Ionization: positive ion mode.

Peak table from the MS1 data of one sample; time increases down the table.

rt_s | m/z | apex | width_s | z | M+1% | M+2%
106 | 145.958 | 9.1e0 | 6 | - | - | -
106 | 148.057 | 7.9e0 | 4 | - | - | -
107 | 127.036 | 1.0e1 | 3 | - | - | -
107 | 111.027 | 9.1e0 | 4 | - | - | -
107 | 147.047 | 8.5e0 | 5 | - | - | -
107 | 166.063 | 3.7e1 | 2 | - | - | -
107 | 385.083 | 2.5e1 | 3 | - | - | -
107 | 539.126 | 1.0e1 | 5 | - | - | -
107 | 115.961 | 5.1e0 | 4 | - | - | -
107 | 303.166 | 3.0e0 | 4 | - | - | -
108 | 102.131 | 6.1e0 | 4 | - | - | -
108 | 154.970 | 6.9e0 | 3 | - | - | -
109 | 113.969 | 2.8e1 | 5 | - | - | -
110 | 229.156 | 2.9e1 | 6 | - | - | -
110 | 283.137 | 1.1e1 | 4 | - | - | -
111 | 114.973 | 1.3e1 | 5 | - | - | -
111 | 564.190 | 4.1e0 | 4 | - | - | -
111 | 111.022 | 1.3e1 | 4 | - | - | -
112 | 205.034 | 3.1e1 | 6 | - | - | -
112 | 104.112 | 5.1e0 | 4 | - | - | -
112 | 130.050 | 3.6e1 | 3 | - | - | -
112 | 666.075 | 3.5e1 | 4 | - | - | -
112 | 213.127 | 1.1e1 | 3 | - | - | -
113 | 269.162 | 3.7e1 | 3 | - | - | -
113 | 275.016 | 3.0e1 | 3 | - | - | -
113 | 259.046 | 2.9e1 | 4 | - | - | -
113 | 379.057 | 5.8e0 | 5 | - | - | -
114 | 113.967 | 4.0e1 | 7 | - | - | -
114 | 241.160 | 3.4e1 | 12 | - | - | -
114 | 145.017 | 1.1e1 | 6 | - | - | -
114 | 322.082 | 1.9e1 | 5 | - | - | -
114 | 130.006 | 5.1e0 | 5 | - | - | -
115 | 170.046 | 2.8e1 | 3 | - | - | -
115 | 159.031 | 2.2e1 | 8 | - | - | -
115 | 102.093 | 7.1e0 | 3 | - | - | -
115 | 112.974 | 3.0e0 | 4 | - | - | -
115 | 205.041 | 2.4e1 | 6 | - | - | -
116 | 189.120 | 2.0e1 | 3 | - | - | -
116 | 188.056 | 7.1e0 | 4 | - | - | -
116 | 419.003 | 4.1e0 | 3 | - | - | -
117 | 446.161 | 3.0e0 | 4 | - | - | -
118 | 186.959 | 1.8e1 | 4 | - | - | -
118 | 334.167 | 6.7e0 | 3 | - | - | -
118 | 142.981 | 3.0e0 | 4 | - | - | -
118 | 659.176 | 3.0e0 | 2 | - | - | -
119 | 121.067 | 3.1e1 | 4 | - | - | -
119 | 145.928 | 7.1e0 | 4 | - | - | -
120 | 111.989 | 4.1e0 | 5 | - | - | -
120 | 219.133 | 2.9e1 | 3 | - | - | -
121 | 114.969 | 7.1e0 | 3 | - | - | -
121 | 101.023 | 6.1e0 | 4 | - | - | -
121 | 122.034 | 4.1e0 | 3 | - | - | -
121 | 116.072 | 2.0e1 | 5 | - | - | -
121 | 230.156 | 5.1e0 | 5 | - | - | -
121 | 111.970 | 3.5e0 | 3 | - | - | -
123 | 193.132 | 9.1e0 | 4 | - | - | -
123 | 127.039 | 5.1e0 | 4 | - | - | -
123 | 171.996 | 4.1e0 | 5 | - | - | -
124 | 102.091 | 6.1e0 | 7 | - | - | -
124 | 285.881 | 5.1e0 | 2 | - | - | -
125 | 110.020 | 4.1e0 | 3 | - | - | -
126 | 112.958 | 4.1e0 | 6 | - | - | -
126 | 186.957 | 1.7e1 | 5 | - | - | -
126 | 521.234 | 3.0e0 | 3 | - | - | -
127 | 115.965 | 1.0e1 | 6 | - | - | -
127 | 476.246 | 3.0e0 | 4 | - | - | -
128 | 318.179 | 9.1e0 | 6 | - | - | -
128 | 113.964 | 3.7e1 | 5 | - | - | -
129 | 186.960 | 1.8e1 | 5 | - | - | -
130 | 123.048 | 1.1e1 | 3 | - | - | -
130 | 384.018 | 1.0e1 | 4 | - | - | -
130 | 159.961 | 7.1e0 | 10 | - | - | -
131 | 102.095 | 6.1e0 | 3 | - | - | -
131 | 102.016 | 4.1e0 | 7 | - | - | -
131 | 143.961 | 9.1e0 | 6 | - | - | -
131 | 185.950 | 4.1e0 | 5 | - | - | -
132 | 100.505 | 7.1e0 | 3 | - | - | -
132 | 169.971 | 6.1e0 | 4 | - | - | -
132 | 156.968 | 5.1e0 | 5 | - | - | -
133 | 186.955 | 2.0e1 | 4 | - | - | -
133 | 259.074 | 6.1e0 | 4 | - | - | -
133 | 303.185 | 9.8e0 | 6 | - | - | -
133 | 412.060 | 6.1e0 | 4 | - | - | -
133 | 139.025 | 4.1e0 | 3 | - | - | -
134 | 112.959 | 1.0e1 | 5 | - | - | -
134 | 120.080 | 6.1e0 | 7 | - | - | -
134 | 127.042 | 4.1e0 | 5 | - | - | -
135 | 290.181 | 9.1e0 | 3 | - | - | -
135 | 154.967 | 8.1e0 | 2 | - | - | -
135 | 102.087 | 7.1e0 | 5 | - | - | -
135 | 173.126 | 5.1e0 | 3 | - | - | -
135 | 290.079 | 3.0e0 | 3 | - | - | -
135 | 151.096 | 1.5e1 | 4 | - | - | -
135 | 169.983 | 7.1e0 | 2 | - | - | -
136 | 239.103 | 1.2e1 | 3 | - | - | -
137 | 114.972 | 1.4e1 | 7 | - | - | -
137 | 158.007 | 1.1e1 | 7 | - | - | -
137 | 136.071 | 7.1e0 | 3 | - | - | -
137 | 139.986 | 5.3e0 | 4 | - | - | -
138 | 185.985 | 4.1e0 | 3 | - | - | -
